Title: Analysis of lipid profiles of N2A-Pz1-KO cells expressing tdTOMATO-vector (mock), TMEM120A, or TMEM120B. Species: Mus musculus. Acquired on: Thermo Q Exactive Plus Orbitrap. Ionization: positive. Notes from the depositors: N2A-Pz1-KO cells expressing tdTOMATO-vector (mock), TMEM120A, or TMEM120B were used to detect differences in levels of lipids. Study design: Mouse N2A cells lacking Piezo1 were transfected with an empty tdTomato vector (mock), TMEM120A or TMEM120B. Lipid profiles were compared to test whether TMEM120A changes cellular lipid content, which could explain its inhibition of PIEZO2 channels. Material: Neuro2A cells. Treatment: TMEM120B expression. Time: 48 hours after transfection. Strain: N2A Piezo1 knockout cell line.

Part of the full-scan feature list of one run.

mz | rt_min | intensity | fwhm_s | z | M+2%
740.6753 | 15.81 | 1.4e6 | 10 | 1 | 13
982.8185 | 15.82 | 1.5e6 | 18 | 1 | -
752.7117 | 15.85 | 1.1e6 | 10 | 1 | 12
766.6909 | 15.86 | 1.7e6 | 10 | 1 | -
556.5659 | 15.93 | 8.8e6 | 10 | 1 | 8
539.5394 | 15.93 | 1.3e6 | 9 | 1 | -
792.7066 | 15.93 | 1.2e6 | 11 | 1 | 12
561.5210 | 15.93 | 9.1e5 | 10 | 1 | -
582.5813 | 15.97 | 4.3e6 | 10 | 1 | 7
608.5969 | 16.00 | 8.2e5 | 9 | 1 | 6
984.8340 | 16.05 | 8.8e5 | 20 | - | -
1010.8497 | 16.07 | 1.2e6 | 20 | 1 | -
768.7066 | 16.08 | 3.8e6 | 10 | 1 | 14
880.7166 | 16.10 | 1.9e6 | 10 | 1 | 24
794.7221 | 16.14 | 6.1e6 | 11 | 1 | 15
694.6122 | 16.17 | 1.8e6 | 10 | 1 | 12
820.7376 | 16.19 | 3.9e6 | 12 | 1 | -
846.7530 | 16.26 | 1.6e6 | 12 | 1 | -
584.5969 | 16.27 | 1.5e7 | 9 | 1 | 9
808.7377 | 16.28 | 9.3e5 | 11 | 1 | 14
567.5703 | 16.29 | 1.7e6 | 9 | 1 | 8
589.5519 | 16.29 | 1.5e6 | 9 | 1 | 9
610.6122 | 16.32 | 2.7e6 | 9 | 1 | 5
796.7376 | 16.39 | 6.9e6 | 10 | 1 | 16
829.7968 | 16.41 | 2.8e7 | 10 | 1 | 17
834.7520 | 16.41 | 2.3e6 | 12 | 1 | 17
913.8904 | 16.41 | 1.4e6 | 10 | - | -
900.8782 | 16.41 | 8.8e5 | 10 | 1 | 9
828.7908 | 16.42 | 1.9e6 | 10 | - | -
857.8277 | 16.42 | 1.6e6 | 10 | 1 | 17
899.8748 | 16.44 | 1.4e6 | 10 | - | -
914.8938 | 16.45 | 8.5e5 | 10 | 1 | 9
822.7535 | 16.45 | 1.3e7 | 11 | 1 | 17
723.6613 | 16.46 | 4.3e6 | 14 | 1 | 13
827.7087 | 16.46 | 8.5e5 | 12 | - | -
716.6176 | 16.48 | 2.3e6 | 14 | 1 | 13
848.7685 | 16.49 | 1.0e7 | 12 | - | -
849.7718 | 16.51 | 6.2e6 | 12 | - | -
754.7272 | 16.57 | 2.5e6 | 10 | 1 | 16
874.7844 | 16.57 | 4.0e6 | 12 | 1 | -
836.7692 | 16.60 | 1.1e6 | 12 | 1 | -
780.7429 | 16.63 | 2.9e6 | 11 | 1 | 14
612.6281 | 16.66 | 6.7e6 | 10 | 1 | 10
806.7586 | 16.66 | 1.3e6 | 11 | 1 | -
862.7844 | 16.67 | 9.8e5 | 11 | 1 | -
900.8000 | 16.68 | 1.2e6 | 16 | - | -
824.7691 | 16.72 | 9.4e6 | 10 | 1 | 18
688.6016 | 16.72 | 1.3e6 | 10 | 1 | 14
855.7396 | 16.76 | 1.4e6 | 11 | - | -
850.7846 | 16.78 | 1.9e7 | 11 | 1 | 18
934.8783 | 16.78 | 8.7e5 | 11 | 1 | 20
856.7430 | 16.78 | 8.4e5 | 11 | 1 | 9
920.8625 | 16.79 | 8.7e5 | 11 | 1 | 24
876.8000 | 16.84 | 1.6e7 | 11 | 1 | 21
664.6017 | 16.84 | 1.4e6 | 10 | 1 | 13
881.7551 | 16.85 | 1.3e6 | 11 | 1 | 20
904.8245 | 16.86 | 1.4e6 | 14 | - | -
715.6206 | 16.87 | 1.3e6 | 10 | - | -
902.8154 | 16.90 | 6.1e6 | 12 | 1 | -
714.6172 | 16.90 | 2.4e6 | 11 | - | -
782.7585 | 16.92 | 7.9e6 | 11 | 1 | 16
852.8360 | 16.92 | 9.0e5 | 10 | 1 | 18
787.7136 | 16.92 | 8.5e5 | 10 | 1 | -
509.4922 | 16.96 | 9.6e5 | 11 | 1 | -
537.5235 | 16.96 | 9.0e5 | 11 | - | -
864.8001 | 16.97 | 9.8e5 | 11 | 1 | 19
892.8674 | 16.97 | 8.7e5 | 11 | 1 | 24
808.7740 | 16.98 | 1.2e7 | 11 | 1 | 15
878.8512 | 16.98 | 8.9e5 | 10 | 1 | 20
813.7290 | 16.99 | 1.2e6 | 11 | 1 | 19
690.6171 | 17.02 | 1.4e7 | 10 | 1 | 13
695.5723 | 17.02 | 1.3e6 | 10 | 1 | 15
928.8311 | 17.02 | 9.0e5 | 18 | 1 | -
890.8156 | 17.02 | 8.6e5 | 11 | 1 | -
834.7896 | 17.03 | 6.1e6 | 11 | 1 | 17
369.3510 | 17.04 | 2.9e7 | 18 | 1 | 4
640.6017 | 17.04 | 4.4e6 | 9 | 1 | 12
645.5570 | 17.05 | 1.1e6 | 10 | 1 | 10
852.8000 | 17.10 | 7.8e6 | 10 | 1 | 18
860.8053 | 17.11 | 1.2e6 | 16 | 1 | -
878.8157 | 17.15 | 1.4e7 | 11 | 1 | 20
666.6173 | 17.15 | 1.1e7 | 11 | 1 | 11
671.5725 | 17.15 | 1.1e6 | 11 | 1 | 12
883.7710 | 17.15 | 1.1e6 | 11 | 1 | 21
904.8312 | 17.21 | 1.0e7 | 11 | 1 | 22
909.7865 | 17.23 | 9.5e5 | 10 | 1 | 19
930.8468 | 17.26 | 2.9e6 | 13 | 1 | 27
692.6332 | 17.26 | 1.8e6 | 10 | 1 | -
654.6174 | 17.27 | 1.2e6 | 9 | 1 | -
815.7450 | 17.32 | 1.3e6 | 10 | 1 | 16
880.8675 | 17.32 | 1.2e6 | 12 | 1 | 21
793.7634 | 17.32 | 9.4e5 | 11 | 1 | -
810.7899 | 17.33 | 1.4e7 | 11 | 1 | 17
894.8835 | 17.33 | 1.1e6 | 13 | 1 | 23
537.5235 | 17.34 | 2.1e6 | 12 | 1 | 8
836.8054 | 17.38 | 2.1e7 | 12 | 1 | 18
841.7603 | 17.38 | 2.0e6 | 12 | 1 | -
906.8830 | 17.40 | 1.4e6 | 12 | 1 | 22
563.5391 | 17.40 | 1.4e6 | 12 | - | -
819.7789 | 17.40 | 8.9e5 | 11 | 1 | 20
